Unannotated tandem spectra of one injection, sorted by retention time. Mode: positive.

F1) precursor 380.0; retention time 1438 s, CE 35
> <310.0, 9>
> <311.2, 42>
> <312.0, 100>

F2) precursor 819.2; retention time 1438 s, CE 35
> <679.6, 21>
> <680.3, 31>
> <687.9, 38>
> <736.4, 53>
> <744.5, 36>
> <777.7, 21>
> <778.5, 24>
> <786.6, 100>
> <795.9, 14>
> <800.9, 26>

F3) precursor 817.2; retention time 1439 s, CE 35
> <309.1, 17>
> <347.2, 100>
> <590.0, 16>
> <672.7, 26>
> <678.3, 17>
> <686.9, 37>
> <729.5, 43>
> <743.8, 46>
> <799.1, 28>
> <799.9, 46>

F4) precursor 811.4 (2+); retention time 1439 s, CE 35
> <666.4, 21>
> <679.7, 57>
> <680.5, 64>
> <722.6, 28>
> <736.3, 89>
> <737.0, 100>
> <788.1, 19>
> <1164.5, 33>
> <1165.6, 21>
> <1221.4, 18>

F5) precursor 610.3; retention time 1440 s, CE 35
> <195.1, 18>
> <236.2, 9>
> <365.2, 15>
> <368.2, 11>
> <397.2, 100>
> <398.2, 23>
> <436.0, 11>
> <448.2, 98>
> <449.2, 22>
> <577.2, 23>

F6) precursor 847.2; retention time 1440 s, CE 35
> <339.0, 39>
> <347.1, 100>
> <522.2, 18>
> <647.4, 18>
> <660.3, 20>
> <701.9, 13>
> <708.2, 17>
> <716.1, 32>
> <772.7, 26>
> <773.5, 41>

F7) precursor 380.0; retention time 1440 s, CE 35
> <310.1, 14>
> <311.2, 48>
> <312.0, 100>

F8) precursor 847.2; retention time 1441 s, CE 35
> <339.2, 44>
> <346.1, 8>
> <347.2, 100>
> <389.2, 23>
> <491.2, 9>
> <684.2, 14>
> <744.1, 18>
> <771.8, 8>
> <822.2, 8>
> <824.1, 9>

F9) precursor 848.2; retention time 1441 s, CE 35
> <312.4, 29>
> <326.2, 29>
> <347.4, 100>
> <404.4, 26>
> <518.2, 28>
> <711.9, 28>
> <753.8, 27>
> <772.5, 44>
> <805.8, 22>
> <830.9, 44>

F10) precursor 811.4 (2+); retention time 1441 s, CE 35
> <665.7, 10>
> <666.4, 19>
> <680.1, 65>
> <681.0, 12>
> <723.0, 13>
> <736.6, 100>
> <737.5, 19>
> <788.2, 17>
> <1164.5, 19>
> <1165.5, 18>

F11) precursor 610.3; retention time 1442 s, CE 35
> <195.2, 18>
> <236.2, 9>
> <365.2, 15>
> <368.2, 14>
> <397.2, 99>
> <398.2, 26>
> <436.2, 13>
> <448.2, 100>
> <449.2, 24>
> <577.2, 25>

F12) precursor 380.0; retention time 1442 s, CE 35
> <310.0, 8>
> <311.1, 38>
> <312.0, 100>

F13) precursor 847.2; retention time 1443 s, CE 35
> <339.2, 68>
> <347.2, 100>
> <389.3, 49>
> <472.8, 21>
> <566.5, 14>
> <680.4, 21>
> <685.4, 18>
> <771.9, 23>
> <822.4, 39>
> <829.2, 30>

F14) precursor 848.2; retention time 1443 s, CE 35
> <321.2, 4>
> <332.2, 10>
> <339.0, 38>
> <347.0, 100>
> <389.1, 9>
> <491.3, 4>
> <509.0, 6>
> <828.8, 4>

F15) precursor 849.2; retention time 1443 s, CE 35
> <346.8, 93>
> <409.7, 40>
> <673.4, 71>
> <713.5, 39>
> <727.7, 38>
> <750.4, 46>
> <773.6, 67>
> <775.3, 47>
> <816.8, 100>
> <831.0, 65>

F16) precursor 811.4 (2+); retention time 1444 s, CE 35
> <666.1, 22>
> <680.1, 69>
> <722.4, 11>
> <723.1, 10>
> <736.5, 100>
> <737.4, 17>
> <788.5, 12>
> <1164.5, 21>
> <1165.5, 13>
> <1221.5, 10>

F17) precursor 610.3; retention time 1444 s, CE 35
> <195.1, 18>
> <365.1, 13>
> <368.2, 11>
> <397.2, 92>
> <398.3, 23>
> <436.1, 15>
> <448.2, 100>
> <449.2, 25>
> <577.2, 24>
> <578.3, 9>

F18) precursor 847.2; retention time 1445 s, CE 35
> <339.0, 16>
> <347.2, 100>
> <389.2, 45>
> <491.1, 14>
> <509.1, 26>
> <680.9, 10>
> <716.1, 13>
> <772.4, 29>
> <773.3, 10>
> <824.5, 20>

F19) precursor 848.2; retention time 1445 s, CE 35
> <321.2, 3>
> <332.1, 15>
> <339.0, 45>
> <347.1, 100>
> <389.2, 5>
> <491.1, 7>
> <501.0, 4>
> <509.2, 4>

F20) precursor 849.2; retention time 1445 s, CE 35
> <332.2, 69>
> <346.9, 56>
> <349.0, 100>
> <673.7, 51>
> <682.2, 34>
> <686.4, 20>

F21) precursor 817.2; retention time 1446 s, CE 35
> <309.0, 14>
> <332.1, 16>
> <347.1, 100>
> <389.1, 5>
> <509.2, 4>
> <686.5, 12>
> <687.3, 4>
> <743.5, 5>
> <772.5, 6>
> <793.1, 4>

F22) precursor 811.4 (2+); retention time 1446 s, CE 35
> <666.0, 26>
> <680.0, 65>
> <680.9, 10>
> <723.1, 11>
> <736.6, 100>
> <737.4, 13>
> <788.5, 11>
> <1065.4, 10>
> <1164.5, 19>
> <1165.5, 15>

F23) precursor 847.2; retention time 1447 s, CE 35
> <339.2, 45>
> <347.0, 100>
> <389.1, 14>
> <491.2, 31>
> <674.6, 18>
> <701.8, 19>
> <763.5, 12>
> <772.8, 28>
> <823.8, 14>
> <829.2, 12>

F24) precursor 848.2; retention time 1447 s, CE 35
> <331.9, 20>
> <339.0, 42>
> <347.1, 100>
> <389.2, 11>
> <491.2, 6>
> <500.9, 5>
> <509.3, 10>
> <716.5, 5>
> <751.6, 13>
> <829.0, 6>

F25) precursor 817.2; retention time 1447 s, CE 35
> <309.1, 12>
> <331.4, 4>
> <332.1, 17>
> <347.2, 100>
> <389.2, 4>
> <686.7, 4>
> <743.4, 3>
> <771.5, 6>
> <799.1, 3>

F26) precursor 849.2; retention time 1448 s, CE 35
> <550.4, 43>
> <552.1, 44>
> <581.7, 98>
> <637.3, 52>
> <699.3, 66>
> <811.9, 61>
> <817.2, 100>
> <818.5, 61>
> <830.5, 61>
> <831.3, 42>

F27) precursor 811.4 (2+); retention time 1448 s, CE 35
> <666.1, 34>
> <680.1, 100>
> <680.9, 18>
> <722.6, 23>
> <736.3, 71>
> <737.0, 99>
> <788.1, 21>
> <1164.5, 25>
> <1165.5, 20>
> <1221.5, 14>

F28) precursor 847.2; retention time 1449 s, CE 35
> <332.0, 14>
> <339.0, 22>
> <347.1, 100>
> <389.1, 8>
> <715.4, 18>
> <811.2, 7>
> <817.3, 8>
> <824.4, 9>
> <828.6, 8>
> <829.3, 9>

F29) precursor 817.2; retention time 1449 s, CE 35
> <309.1, 21>
> <332.1, 19>
> <347.0, 100>
> <389.2, 5>
> <491.3, 5>
> <508.9, 4>
> <686.9, 10>
> <743.4, 7>

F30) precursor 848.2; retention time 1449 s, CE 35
> <347.2, 100>
> <424.3, 14>
> <508.9, 17>
> <568.3, 18>
> <678.9, 31>
> <758.9, 38>
> <764.7, 51>
> <792.2, 46>
> <803.2, 24>
> <825.1, 18>

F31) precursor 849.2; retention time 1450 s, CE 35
> <347.3, 49>
> <348.3, 31>
> <491.5, 21>
> <592.6, 32>
> <655.2, 30>
> <713.2, 62>
> <783.1, 100>
> <805.2, 26>
> <817.3, 54>
> <830.8, 25>

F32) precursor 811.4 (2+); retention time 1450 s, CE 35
> <666.1, 23>
> <680.0, 66>
> <722.6, 18>
> <736.6, 100>
> <737.4, 20>
> <788.1, 19>
> <1164.4, 20>
> <1165.4, 16>
> <1221.5, 10>
> <1222.5, 9>

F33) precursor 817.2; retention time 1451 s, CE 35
> <309.1, 20>
> <317.1, 4>
> <332.0, 21>
> <347.2, 100>
> <392.1, 22>
> <509.0, 4>
> <687.0, 11>
> <785.3, 5>
> <798.6, 6>
> <800.1, 5>

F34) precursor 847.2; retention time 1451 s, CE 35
> <332.1, 18>
> <339.1, 37>
> <347.2, 100>
> <508.9, 10>
> <716.1, 14>
> <772.1, 20>
> <772.9, 9>
> <815.3, 6>
> <828.5, 10>
> <829.1, 10>

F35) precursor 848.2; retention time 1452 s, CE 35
> <308.1, 8>
> <311.2, 6>
> <347.1, 100>
> <348.0, 11>
> <701.1, 8>
> <759.3, 8>
> <773.7, 6>
> <803.3, 7>
> <811.0, 7>
> <829.6, 13>

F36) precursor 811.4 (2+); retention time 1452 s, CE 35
> <666.1, 34>
> <679.7, 51>
> <680.5, 81>
> <722.7, 33>
> <736.3, 74>
> <737.0, 100>
> <788.0, 23>
> <1164.5, 31>
> <1165.5, 25>
> <1222.4, 15>

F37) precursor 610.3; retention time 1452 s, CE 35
> <195.2, 17>
> <236.2, 9>
> <365.2, 13>
> <368.1, 9>
> <397.2, 93>
> <398.2, 22>
> <436.1, 13>
> <448.2, 100>
> <449.2, 23>
> <577.2, 25>

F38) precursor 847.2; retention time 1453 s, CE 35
> <321.1, 6>
> <332.1, 14>
> <339.2, 20>
> <347.1, 100>
> <389.1, 12>
> <491.2, 6>
> <509.2, 3>
> <715.9, 4>

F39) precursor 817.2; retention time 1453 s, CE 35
> <309.1, 17>
> <347.1, 100>
> <391.1, 43>
> <392.1, 37>
> <672.2, 14>
> <672.8, 15>
> <686.8, 36>
> <743.4, 27>
> <752.8, 17>
> <799.3, 15>

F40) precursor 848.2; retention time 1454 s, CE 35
> <332.2, 25>
> <333.2, 29>
> <339.4, 22>
> <347.1, 100>
> <348.1, 57>
> <654.4, 23>
> <672.2, 18>
> <810.9, 20>
> <824.5, 21>
> <831.3, 31>

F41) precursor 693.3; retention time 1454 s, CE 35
> <287.2, 9>
> <361.2, 6>
> <445.4, 6>
> <599.1, 3>
> <625.2, 9>
> <643.1, 39>
> <657.2, 49>
> <661.1, 22>
> <675.1, 100>

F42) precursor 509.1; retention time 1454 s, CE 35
> <333.1, 100>

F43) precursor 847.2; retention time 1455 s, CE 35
> <321.2, 7>
> <332.1, 19>
> <338.6, 5>
> <339.2, 19>
> <347.1, 100>
> <359.2, 4>
> <509.1, 4>
> <716.2, 3>
> <772.5, 4>
> <829.0, 8>

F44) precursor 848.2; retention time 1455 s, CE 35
> <339.0, 29>
> <347.2, 100>
> <348.1, 66>
> <518.3, 27>
> <685.0, 21>
> <703.5, 18>
> <773.1, 37>
> <814.0, 18>
> <815.5, 29>
> <829.2, 28>

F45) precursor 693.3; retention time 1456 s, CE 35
> <287.2, 9>
> <361.1, 4>
> <445.3, 5>
> <599.2, 4>
> <625.2, 11>
> <643.2, 38>
> <657.2, 47>
> <661.2, 22>
> <675.1, 100>

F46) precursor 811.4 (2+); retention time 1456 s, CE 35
> <665.8, 12>
> <666.4, 16>
> <680.1, 65>
> <681.0, 12>
> <722.6, 17>
> <736.6, 100>
> <737.5, 15>
> <788.1, 15>
> <1164.5, 19>
> <1165.5, 16>

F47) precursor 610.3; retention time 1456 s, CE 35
> <195.1, 19>
> <365.2, 13>
> <368.2, 11>
> <397.2, 100>
> <398.2, 24>
> <436.1, 12>
> <448.2, 96>
> <449.2, 23>
> <577.3, 24>
> <578.3, 10>

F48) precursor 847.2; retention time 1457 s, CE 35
> <321.2, 6>
> <331.3, 12>
> <332.1, 16>
> <339.0, 18>
> <347.2, 100>
> <509.0, 11>
> <716.4, 9>
> <771.9, 9>
> <829.2, 9>
> <831.9, 6>

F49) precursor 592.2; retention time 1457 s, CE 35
> <177.1, 29>
> <344.1, 100>
> <416.2, 4>

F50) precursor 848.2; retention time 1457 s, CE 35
> <340.0, 23>
> <347.1, 100>
> <348.1, 31>
> <394.1, 48>
> <473.0, 30>
> <518.1, 22>
> <680.3, 29>
> <685.0, 65>
> <693.9, 24>
> <719.5, 23>

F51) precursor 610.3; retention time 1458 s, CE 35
> <195.1, 20>
> <236.1, 9>
> <365.2, 14>
> <368.2, 10>
> <397.2, 98>
> <398.3, 25>
> <436.1, 16>
> <448.1, 100>
> <449.3, 22>
> <577.2, 21>

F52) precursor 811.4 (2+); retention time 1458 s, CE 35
> <665.8, 12>
> <666.5, 14>
> <680.1, 66>
> <723.0, 12>
> <736.6, 100>
> <737.4, 14>
> <787.8, 10>
> <788.5, 13>
> <1164.5, 20>
> <1165.5, 15>

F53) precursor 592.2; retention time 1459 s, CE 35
> <177.1, 28>
> <344.1, 100>
> <416.1, 4>

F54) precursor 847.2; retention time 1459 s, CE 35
> <332.0, 18>
> <347.1, 100>
> <393.9, 18>
> <518.1, 13>
> <639.2, 11>
> <684.9, 27>
> <772.5, 26>
> <818.9, 10>
> <821.0, 15>
> <823.7, 10>

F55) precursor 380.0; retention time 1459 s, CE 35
> <310.1, 10>
> <311.2, 36>
> <312.0, 100>

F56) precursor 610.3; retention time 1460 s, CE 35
> <195.1, 16>
> <365.2, 16>
> <368.2, 12>
> <397.2, 100>
> <398.2, 26>
> <436.2, 11>
> <448.2, 100>
> <449.2, 23>
> <577.2, 22>
> <578.2, 9>

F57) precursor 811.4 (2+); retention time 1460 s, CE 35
> <665.8, 14>
> <666.5, 15>
> <680.0, 71>
> <723.0, 13>
> <736.5, 100>
> <737.5, 18>
> <788.0, 15>
> <1065.4, 11>
> <1164.4, 20>
> <1165.4, 18>

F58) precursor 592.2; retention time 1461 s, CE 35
> <177.2, 29>
> <344.1, 100>
> <416.2, 5>

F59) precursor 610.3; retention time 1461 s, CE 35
> <195.1, 19>
> <365.2, 12>
> <368.2, 11>
> <397.2, 92>
> <398.2, 22>
> <436.1, 14>
> <448.2, 100>
> <449.2, 22>
> <577.2, 24>
> <578.3, 8>

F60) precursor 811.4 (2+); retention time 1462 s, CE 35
> <666.5, 12>
> <680.1, 65>
> <681.0, 11>
> <722.6, 14>
> <736.6, 100>
> <737.5, 15>
> <788.1, 15>
> <1164.5, 20>
> <1165.5, 12>
> <1221.5, 11>

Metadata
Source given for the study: Spinacia oleracea
Mass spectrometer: LTQ-FT (Thermo Fisher Scientific)
This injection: cultivar: Kanaji; organism: Spinacia oleracea; treatment: normal film; tissue: leaf
